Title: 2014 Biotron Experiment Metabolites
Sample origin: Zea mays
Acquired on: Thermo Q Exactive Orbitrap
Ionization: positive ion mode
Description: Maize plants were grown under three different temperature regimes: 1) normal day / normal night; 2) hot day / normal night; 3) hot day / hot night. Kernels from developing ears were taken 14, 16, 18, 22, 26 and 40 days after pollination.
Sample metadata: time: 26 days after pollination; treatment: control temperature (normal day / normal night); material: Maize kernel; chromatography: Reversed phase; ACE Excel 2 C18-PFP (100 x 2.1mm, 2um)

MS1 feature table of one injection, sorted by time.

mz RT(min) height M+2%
73.5325 11.43 1.2e5 -
102.0071 11.44 2.4e5 -
352.2459 11.44 9.8e4 -
82.0229 11.45 2.5e5 -
83.5176 11.45 8.9e4 -
194.1184 11.46 8.3e4 -
89.5073 11.47 7.4e5 -
251.1816 11.47 1.6e5 -
90.5075 11.49 1.4e5 -
83.5177 11.49 1.1e5 -
158.1543 11.50 3.8e5 -
70.0133 11.50 1.8e5 -
73.5325 11.50 1.3e5 -
229.1994 11.50 1.8e5 -
132.0355 11.50 8.4e4 -
250.1778 11.51 1.1e6 -
186.1859 11.51 4.7e5 -
140.0109 11.51 3.1e5 -
110.5225 11.51 7.1e5 -
228.1965 11.53 1.2e6 -
89.5074 11.53 7.5e5 -
247.1786 11.53 1.8e5 -
225.1965 11.53 1.8e5 -
223.0971 11.53 8.2e4 -
90.5075 11.57 1.2e5 -
269.2116 11.57 1.2e5 -
190.0867 11.57 2.1e5 -
130.0656 11.57 9.9e4 -
99.0147 11.58 9.1e4 -
110.5227 11.59 6.6e5 -
70.0133 11.59 1.8e5 -
336.2513 11.59 1.1e5 -
176.1397 11.60 1.2e5 -
279.0942 11.60 4.2e5 -
82.0229 11.61 2.4e5 -
301.0757 11.62 1.9e5 -
177.1642 11.62 1.2e5 -
73.5326 11.63 1.3e5 -
89.5074 11.64 6.6e5 -
82.0229 11.64 2.7e5 -
195.1386 11.65 9.1e4 -
365.2780 11.66 1.8e5 -
167.0784 11.66 8.7e4 -
102.0559 11.66 8.3e4 -
343.2963 11.67 2.8e5 -
316.2848 11.68 9.1e4 -
110.5226 11.68 7.1e5 -
89.5074 11.68 6.6e5 -
338.2673 11.68 2.0e5 -
205.1228 11.71 4.4e5 -
172.0705 11.71 3.1e5 -
262.1785 11.72 2.9e5 -
240.1961 11.72 1.6e5 -
113.0364 11.72 1.4e5 -
223.1334 11.72 2.5e5 -
177.0913 11.72 9.6e4 -
127.1122 11.73 4.3e5 -
109.1020 11.73 3.0e5 -
110.5225 11.75 6.3e5 -
137.1329 11.75 8.9e4 -
102.0748 11.76 1.5e5 -
102.0625 11.76 1.8e5 -
557.1666 11.78 3.0e5 -
82.0229 11.78 2.7e5 -
295.2270 11.78 1.2e5 -
226.1279 11.78 1.0e5 -
353.2306 11.79 3.8e5 -
205.6147 11.79 1.7e5 -
885.2442 11.79 1.2e5 19
313.2374 11.79 1.1e5 -
331.2487 11.79 5.8e5 -
70.0133 11.79 2.0e5 -
451.1089 11.79 1.3e5 -
269.2114 11.80 9.4e4 -
90.5075 11.82 1.2e5 -
110.5224 11.83 6.3e5 -
73.5325 11.83 1.2e5 -
307.1884 11.83 9.5e4 -
321.2042 11.84 1.0e5 -
659.4146 11.84 2.1e5 -
82.0228 11.85 2.3e5 -
83.5177 11.87 8.1e4 -
110.5224 11.88 5.9e5 -
102.0617 11.88 2.0e5 -
123.5509 11.90 9.7e4 -
113.0363 11.91 1.4e5 -
102.0747 11.91 1.6e5 -
89.5074 11.92 5.8e5 -
110.5225 11.92 6.1e5 -
73.5325 11.94 9.7e4 -
309.1312 11.94 1.5e5 -
305.2090 11.97 1.1e5 -
350.2304 11.97 1.8e5 -
110.5225 11.98 5.8e5 -
91.0283 11.98 2.2e5 -
274.2748 11.98 2.0e5 -
102.0232 11.98 1.6e5 -
90.5075 11.98 1.2e5 -
102.0070 11.99 1.7e5 -
82.0229 12.00 2.4e5 -
269.2114 12.00 1.3e5 -
188.0619 12.01 1.2e5 -
110.5224 12.02 5.6e5 -
89.5073 12.02 5.4e5 -
73.5325 12.03 1.1e5 -
230.2480 12.03 1.0e5 -
265.1048 12.04 1.1e5 -
70.0133 12.05 1.6e5 -
171.1025 12.05 8.7e4 -
73.5325 12.06 9.1e4 -
218.6464 12.09 8.3e4 -
316.2852 12.10 4.3e5 -
338.2674 12.10 9.6e5 3
298.2742 12.10 1.6e5 -
70.0133 12.10 1.4e5 -
83.5177 12.10 8.4e4 -
89.5073 12.11 5.9e5 -
110.5225 12.11 5.8e5 -
451.1726 12.14 8.4e4 -
409.1620 12.17 8.1e4 -
83.5176 12.18 8.1e4 -
172.1701 12.19 1.6e5 -
113.0364 12.20 1.2e5 -
277.1801 12.22 3.7e5 -
295.2269 12.22 2.0e5 -
335.2196 12.22 1.1e5 -
262.1443 12.23 1.8e5 -
73.5325 12.23 1.0e5 -
110.5224 12.24 5.3e5 -
209.1540 12.25 9.9e4 -
338.2673 12.26 4.6e5 -
316.2846 12.26 2.8e5 -
269.2113 12.26 1.6e5 -
311.1857 12.29 7.1e5 -
276.1934 12.29 1.9e5 -
216.0967 12.29 1.6e5 -
70.0133 12.29 1.4e5 -
90.5075 12.29 1.2e5 -
254.2117 12.29 1.1e5 -
104.5325 12.29 8.3e4 -
333.1675 12.30 1.4e5 -
83.0623 12.30 1.4e5 -
102.0614 12.31 1.4e5 -
110.5224 12.33 5.3e5 -
337.2355 12.33 1.7e5 -
90.5074 12.33 1.1e5 -
89.5073 12.35 4.7e5 -
132.0355 12.35 8.8e4 -
285.2040 12.37 9.9e4 -
336.2509 12.37 2.2e5 -
102.0624 12.38 1.4e5 -
110.5225 12.39 4.6e5 -
316.2848 12.39 4.6e5 -
358.1648 12.40 1.3e5 -
699.3562 12.40 1.1e5 -
353.2685 12.41 2.5e5 -
110.5224 12.41 4.7e5 -
318.1290 12.43 2.2e5 -
206.0967 12.43 1.6e5 -
337.2737 12.43 5.1e5 -
597.3031 12.43 3.2e5 9
619.2877 12.43 3.1e5 -
579.2945 12.44 1.1e5 -
89.5073 12.46 4.5e5 -
110.5224 12.47 4.7e5 -
171.1381 12.49 1.5e5 -
415.2120 12.49 1.2e5 -
437.1941 12.50 4.4e5 5
189.6070 12.50 2.3e5 -
473.2658 12.50 8.4e4 -
129.1279 12.50 1.2e6 -
111.1174 12.51 3.1e5 -
269.2113 12.51 1.8e5 -
199.1695 12.51 1.8e5 -
113.0363 12.51 1.1e5 -
170.1544 12.51 9.8e4 -
110.5224 12.53 4.2e5 -
89.5073 12.53 4.1e5 -
177.0549 12.54 4.9e5 -
223.0969 12.54 4.1e5 7
149.0235 12.54 1.2e5 -
476.2781 12.55 1.0e5 -
288.2898 12.55 8.2e4 -
192.5655 12.55 8.1e4 -
354.2855 12.56 1.2e6 2
103.0759 12.56 9.6e4 -
336.2508 12.57 2.4e5 -
314.2691 12.57 9.0e4 -
83.0529 12.57 8.1e4 -
297.2423 12.57 1.0e5 -
359.2410 12.58 5.8e5 -
111.5414 12.58 4.5e5 -
102.0065 12.58 8.7e4 -
353.2685 12.58 1.2e5 -
163.1330 12.58 1.1e5 -
191.1435 12.59 1.1e5 -
579.2944 12.60 8.1e4 -
110.5225 12.61 4.3e5 -
244.2636 12.61 1.5e5 -
310.2353 12.63 1.2e5 -
329.2321 12.63 8.2e4 -
89.5073 12.63 3.7e5 -
90.5074 12.63 1.0e5 -
288.2534 12.64 3.4e5 -
94.5462 12.65 1.6e5 -
158.9646 12.65 1.2e5 -
102.0614 12.65 1.1e5 -
393.2868 12.66 1.5e5 -
376.2593 12.66 8.9e4 -
421.3172 12.66 8.6e4 -
398.2418 12.67 2.1e5 -
347.1701 12.67 8.7e4 -
362.3267 12.68 1.4e5 -
102.0075 12.68 1.1e5 -
90.5074 12.68 9.8e4 -
189.6070 12.70 2.4e5 -
476.2781 12.70 1.6e5 -
181.1179 12.70 1.5e5 -
193.1228 12.70 1.3e5 -
278.6392 12.71 1.0e5 -
199.1695 12.71 1.2e6 -
519.3288 12.71 1.2e5 -
111.1175 12.72 8.1e5 -
522.2826 12.72 3.4e5 8
217.1803 12.72 3.4e5 -
371.3273 12.74 9.0e4 -
179.1071 12.74 3.0e5 -
312.2535 12.75 1.8e5 -
102.0232 12.75 1.3e5 -
334.2349 12.75 5.1e5 -
110.5224 12.75 3.8e5 -
94.5470 12.75 1.3e5 -
102.0457 12.76 1.1e5 -
102.0622 12.76 1.1e5 -
310.2587 12.77 1.1e5 -
298.2741 12.78 3.9e5 7
89.5073 12.79 3.5e5 -
90.5074 12.79 9.5e4 -
467.3166 12.79 8.6e4 -
110.5224 12.80 3.7e5 -
223.1695 12.80 1.3e5 -
214.2532 12.80 8.5e4 -
94.5465 12.80 1.3e5 -
311.1262 12.80 8.3e4 -
102.0075 12.82 9.9e4 -
332.2198 12.82 1.6e5 -
701.3736 12.84 1.2e6 8
359.1716 12.84 8.7e5 -
696.4184 12.84 6.1e5 12
499.3266 12.84 3.4e5 5
661.3793 12.84 2.0e5 -
679.3922 12.84 1.4e5 -
367.1584 12.84 1.2e5 -
245.2263 12.84 9.8e4 -
554.2736 12.84 9.7e4 -
278.6395 12.84 9.1e4 -
517.3379 12.84 8.5e4 -
518.3255 12.84 5.7e5 6
337.2737 12.84 4.8e5 -
263.2375 12.84 4.4e5 -
89.5073 12.85 2.9e5 -
244.2272 12.86 2.6e5 -
198.1855 12.86 2.4e5 -
230.2480 12.86 1.8e5 -
113.0363 12.86 1.1e5 -
143.0608 12.86 8.1e4 -
236.2224 12.86 6.9e5 -
241.1778 12.87 8.7e5 -
516.2795 12.87 1.7e5 -
219.1956 12.87 1.2e6 -
439.1996 12.87 6.5e5 -
111.5414 12.87 4.8e5 -
248.0982 12.87 4.7e5 -
531.2757 12.87 1.9e5 -
277.0964 12.87 1.1e5 -
119.0860 12.88 1.5e6 -
135.0809 12.88 7.7e5 -
299.1495 12.88 6.1e5 -
846.4445 12.88 5.0e5 19
434.1858 12.88 3.9e5 -
165.0762 12.88 3.0e5 -
505.1816 12.88 1.3e5 -
281.1384 12.88 1.1e6 -
446.2548 12.88 3.7e5 -
458.2540 12.88 3.3e5 -
256.6015 12.88 2.3e5 -
397.2017 12.88 1.9e5 -
255.5826 12.88 1.9e5 -
499.1656 12.88 1.3e5 -
82.0225 12.88 9.5e4 -
129.0550 12.88 8.9e4 -
208.0993 12.89 2.3e5 -
276.0955 12.89 1.8e5 -
219.1386 12.89 1.6e5 -
502.2802 12.89 1.3e5 -
440.2028 12.89 9.4e4 -
120.0449 12.89 9.1e4 -
515.2750 12.89 7.0e5 -
867.3741 12.89 3.6e5 -
110.5225 12.89 3.1e5 -
296.1939 12.89 3.0e5 -
853.4067 12.89 2.8e5 -
113.0363 12.89 1.3e5 -
260.1209 12.89 1.2e5 -
186.1857 12.89 1.1e5 -
476.2648 12.89 9.7e4 -
136.0841 12.89 8.2e4 -
299.2588 12.90 2.9e5 -
281.2479 12.90 2.1e5 -
83.0417 12.91 1.3e5 -
89.5073 12.92 3.0e5 -
269.2113 12.93 1.0e5 -
312.2536 12.94 1.3e5 -
83.0528 12.94 1.3e5 -
334.2349 12.94 2.5e5 -
314.2691 12.94 1.5e5 -
94.5465 12.96 1.3e5 -
90.5074 12.96 9.5e4 -
336.2508 12.96 9.2e4 -
271.1457 12.96 8.1e4 -
104.0309 12.96 4.4e5 -
318.2999 12.96 3.6e5 -
89.5073 12.96 3.4e5 -
82.0227 12.97 9.9e4 -
110.5224 12.98 3.2e5 -
83.0815 13.00 1.2e5 -
90.5073 13.00 1.1e5 -
500.2753 13.01 2.5e5 -
83.0527 13.01 1.0e5 -
279.1369 13.01 9.1e4 -
110.5223 13.02 3.4e5 -
258.6239 13.02 2.0e5 -
83.0411 13.02 1.3e5 -
494.3243 13.02 1.6e5 -
94.5462 13.02 1.2e5 -
355.2841 13.03 8.9e5 -
701.3733 13.03 5.9e5 10
359.1714 13.03 3.4e5 -
263.2373 13.03 2.7e5 -
554.2739 13.03 9.0e4 -
696.4182 13.03 2.9e5 12
89.5073 13.05 2.8e5 -
531.2697 13.05 2.0e5 -
90.5072 13.05 9.3e4 -
337.2736 13.06 4.8e5 -
509.2872 13.06 2.4e5 -
89.5073 13.07 3.0e5 -
299.2586 13.09 4.7e5 -
281.2478 13.09 2.0e5 -
219.1383 13.09 1.9e5 -
335.2193 13.09 1.8e5 -
317.2684 13.09 1.2e5 -
205.1588 13.10 8.5e4 -
90.5073 13.11 9.3e4 -
113.0362 13.13 8.4e4 -
94.5462 13.14 1.2e5 -
82.0227 13.14 9.9e4 -
250.1184 13.15 6.9e5 -
89.5072 13.15 3.1e5 -
90.5073 13.15 8.9e4 -
500.2751 13.17 4.2e5 -
258.6235 13.17 3.2e5 -
320.2560 13.17 1.7e5 -
279.1369 13.17 1.7e5 -
156.0423 13.17 1.2e5 -
83.0415 13.17 1.0e5 -
83.0818 13.17 8.9e4 -
110.5223 13.18 3.2e5 -
331.2842 13.18 1.0e5 -
83.0808 13.19 1.0e5 -
197.1901 13.19 8.2e4 -
332.2198 13.20 9.5e4 -
610.3088 13.21 8.8e4 -
83.0410 13.21 1.2e5 -
287.6334 13.22 1.3e5 -
543.3252 13.22 4.3e5 -
89.5073 13.22 2.4e5 -
83.0412 13.23 1.2e5 -
295.2267 13.23 1.7e5 -
209.1539 13.24 2.1e5 -
336.1037 13.25 1.6e5 -
83.0811 13.26 1.1e5 -
83.0406 13.26 9.5e4 -
239.1277 13.27 3.5e5 -
89.5073 13.27 2.6e5 -
316.2245 13.27 1.2e5 -
141.0911 13.27 1.0e5 -
141.0717 13.27 8.8e4 -
335.1001 13.27 1.0e6 -
81.5211 13.28 1.3e6 -
295.1906 13.28 1.6e5 -
217.1226 13.30 8.3e4 -
412.7771 13.30 3.2e5 -
81.5211 13.31 1.3e6 -
90.5266 13.31 1.0e6 -
280.2639 13.31 2.3e5 -
183.0808 13.32 7.3e5 -
237.1851 13.32 9.6e4 -
176.1395 13.34 9.4e4 -
214.2168 13.34 4.2e5 -
